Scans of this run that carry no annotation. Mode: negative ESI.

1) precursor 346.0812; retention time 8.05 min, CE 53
79.9578:100 80.1113:69 91.9751:100 100.1370:78 117.1014:66 128.9910:71 207.2447:71

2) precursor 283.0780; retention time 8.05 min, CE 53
61.9882:100 68.0443:19 108.1182:20 151.0278:38 269.7338:23

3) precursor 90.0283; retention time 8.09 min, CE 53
60.3105:2 71.3396:2 74.6657:3 90.0285:100

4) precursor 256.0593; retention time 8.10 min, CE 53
59.8885:22 69.5240:30 71.8320:25 75.5447:24 91.9754:100 96.2263:27 122.5676:31 126.7830:33 137.4445:32 169.3956:29

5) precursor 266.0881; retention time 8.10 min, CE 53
91.9724:96 91.9782:100 150.0316:53 164.1487:51 203.7934:45 247.9965:59

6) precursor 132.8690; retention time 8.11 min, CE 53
51.0691:9 57.0793:10 71.0139:36 91.9762:37 115.0052:51 132.8690:100

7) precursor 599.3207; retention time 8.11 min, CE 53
51.0396:6 78.9594:100 80.9639:11 91.9722:17 91.9778:18 111.0815:8 118.8339:7 152.9971:15 172.1972:10 200.0437:8 283.2638:10 284.2676:15

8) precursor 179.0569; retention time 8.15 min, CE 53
52.9341:40 57.9755:100 61.9260:33 75.0090:88 78.9191:43 80.9174:92 91.9738:87

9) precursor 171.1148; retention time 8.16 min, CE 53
55.5159:22 73.6200:24 129.8565:22 153.1041:100 159.5247:26 164.9358:22

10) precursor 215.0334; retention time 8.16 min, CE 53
50.7600:86 67.0992:92 80.1530:98 83.2406:88 88.4495:88 93.8460:95 96.9187:100

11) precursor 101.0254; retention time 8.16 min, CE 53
54.6316:92 67.8185:85 84.8311:93 92.0244:85 101.0257:100

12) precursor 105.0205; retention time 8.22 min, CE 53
59.0136:12 72.9933:30 75.0089:30 105.0204:100

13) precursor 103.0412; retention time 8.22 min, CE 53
57.0344:64 59.0137:55 73.0296:61 91.9721:81 91.9783:49 103.0411:100

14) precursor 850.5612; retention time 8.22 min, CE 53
59.9458:4 78.9593:88 91.9742:7 168.0448:5 185.8183:4 255.2330:14 279.2340:12 415.4047:5 741.7999:5 790.5409:63 850.5630:100

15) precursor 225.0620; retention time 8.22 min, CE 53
51.3441:96 100.5620:100 103.2976:88 110.8884:97

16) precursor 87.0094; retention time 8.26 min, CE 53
51.2330:25 60.7187:26 62.1205:22 63.1771:24 87.0094:100

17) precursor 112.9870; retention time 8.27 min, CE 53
55.8990:28 68.9958:93 79.9888:48 91.9721:100 91.9783:64

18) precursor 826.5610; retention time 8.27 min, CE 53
59.0136:6 78.9594:100 91.9560:5 91.9768:11 168.0444:5 224.0708:4 255.2326:31 256.2370:11 289.9246:4 767.5405:40 777.6192:4

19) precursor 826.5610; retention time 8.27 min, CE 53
60.9084:6 78.9594:100 255.2337:18 256.2355:10 279.2321:9 357.8222:9 745.7406:8 768.5527:42

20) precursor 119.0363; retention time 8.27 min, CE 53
72.9931:52 75.0089:50 91.9745:100 99.0096:21 119.0365:84

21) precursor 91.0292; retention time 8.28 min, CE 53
52.7023:21 59.2791:19 70.1078:19 74.7363:21 85.5922:19 91.0294:100

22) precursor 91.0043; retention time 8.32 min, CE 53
61.2358:100

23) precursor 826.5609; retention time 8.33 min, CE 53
78.9594:100 91.9722:10 91.9784:7 92.0682:5 92.8867:3 148.1239:3 224.0710:3 255.2325:6 279.2331:37 281.2486:29 330.8683:4 479.3414:5 709.4420:4 723.3191:4 768.5569:49 818.5760:4

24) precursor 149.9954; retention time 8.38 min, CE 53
60.0726:56 72.0259:64 91.9733:69 118.9569:62 124.1635:70 149.9964:100

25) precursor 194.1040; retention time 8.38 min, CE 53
91.9721:100 93.9790:70 94.5163:66

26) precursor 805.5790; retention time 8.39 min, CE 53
78.9593:71 91.9728:15 91.9780:8 96.9870:6 167.0236:8 187.1539:6 230.7371:7 234.7921:6 255.2325:19 256.2363:15 281.2489:26 282.2518:30 745.5582:49 764.1968:7 805.5787:100

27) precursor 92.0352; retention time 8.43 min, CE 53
56.8924:12 67.9707:12 70.9956:12 92.0353:100

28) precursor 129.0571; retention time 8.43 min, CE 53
50.1913:78 51.0836:76 51.6129:61 54.0943:76 54.6753:71 74.5705:70 84.5864:70 87.2486:76 91.9748:100 105.9172:82

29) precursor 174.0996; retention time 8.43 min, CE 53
75.0131:53 91.9744:11 156.0767:100 174.0997:75

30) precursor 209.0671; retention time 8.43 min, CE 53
50.9952:43 59.0139:63 91.9740:100 121.0921:54

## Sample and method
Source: Rattus norvegicus
Instrument: Thermo Q Exactive Orbitrap
Preparation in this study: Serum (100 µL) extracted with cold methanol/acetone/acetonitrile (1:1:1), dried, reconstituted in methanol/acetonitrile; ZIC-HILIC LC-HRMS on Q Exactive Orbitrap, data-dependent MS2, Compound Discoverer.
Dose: 15 mg/kg/day
Time: 3 weeks treatment
Treatment: fluoxetine
Material: serum
Health: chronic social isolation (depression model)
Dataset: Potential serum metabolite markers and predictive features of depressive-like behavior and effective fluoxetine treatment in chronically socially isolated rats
